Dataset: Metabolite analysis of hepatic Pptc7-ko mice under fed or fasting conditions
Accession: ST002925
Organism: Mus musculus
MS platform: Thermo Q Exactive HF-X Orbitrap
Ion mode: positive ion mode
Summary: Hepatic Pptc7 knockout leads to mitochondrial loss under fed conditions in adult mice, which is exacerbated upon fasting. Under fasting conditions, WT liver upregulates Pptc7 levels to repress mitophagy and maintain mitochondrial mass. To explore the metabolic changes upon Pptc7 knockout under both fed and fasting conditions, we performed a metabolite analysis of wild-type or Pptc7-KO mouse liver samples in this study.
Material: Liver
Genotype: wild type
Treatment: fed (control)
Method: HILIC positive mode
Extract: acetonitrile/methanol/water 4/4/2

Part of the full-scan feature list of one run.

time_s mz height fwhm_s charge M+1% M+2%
419 502.2930 3.7e5 20 - - -
419 169.1335 3.1e5 21 - - -
419 829.0527 3.0e5 6 - - -
419 861.5473 2.9e5 10 - - -
419 842.5648 2.8e5 17 - - -
419 847.5396 2.8e5 5 - - -
419 132.0478 1.9e6 13 - - -
419 157.1335 4.7e5 24 - - -
419 827.5380 2.6e5 10 - - -
420 256.2997 1.4e6 23 - - -
420 848.5535 7.4e5 10 1 48 -
420 862.6296 4.4e5 9 - - -
420 218.9432 3.7e5 27 - - -
420 200.9966 3.2e5 35 - - -
420 816.5892 2.5e5 6 - - -
420 820.5837 3.4e6 10 1 66 -
420 766.5729 1.2e6 10 - - -
420 909.5449 1.2e6 11 1 88 55
420 846.5342 1.0e6 6 - - -
420 838.6282 9.3e5 10 - - -
420 563.2652 8.6e5 10 1 37 -
420 625.5190 7.2e5 6 - - -
420 817.5535 6.5e5 9 - - -
420 860.5441 5.6e5 8 - - -
420 773.5502 5.3e5 9 - - -
420 284.9721 4.7e5 22 - - -
420 906.5991 4.6e5 4 - - -
420 347.2689 2.7e5 9 - - -
421 887.5633 2.0e6 7 1 50 -
421 363.3003 9.9e5 13 1 25 -
421 794.5061 3.8e5 4 - - -
421 192.1216 3.7e5 4 - - -
421 128.1434 3.5e5 18 - - -
422 792.5530 1.9e6 11 - - -
422 904.5881 1.8e6 6 1 48 -
423 794.6045 2.6e6 9 1 47 22
423 240.1017 1.3e6 11 - - -
423 771.5699 1.2e6 12 - - -
423 206.0832 1.1e6 15 - - -
423 798.5978 1.1e6 8 - - -
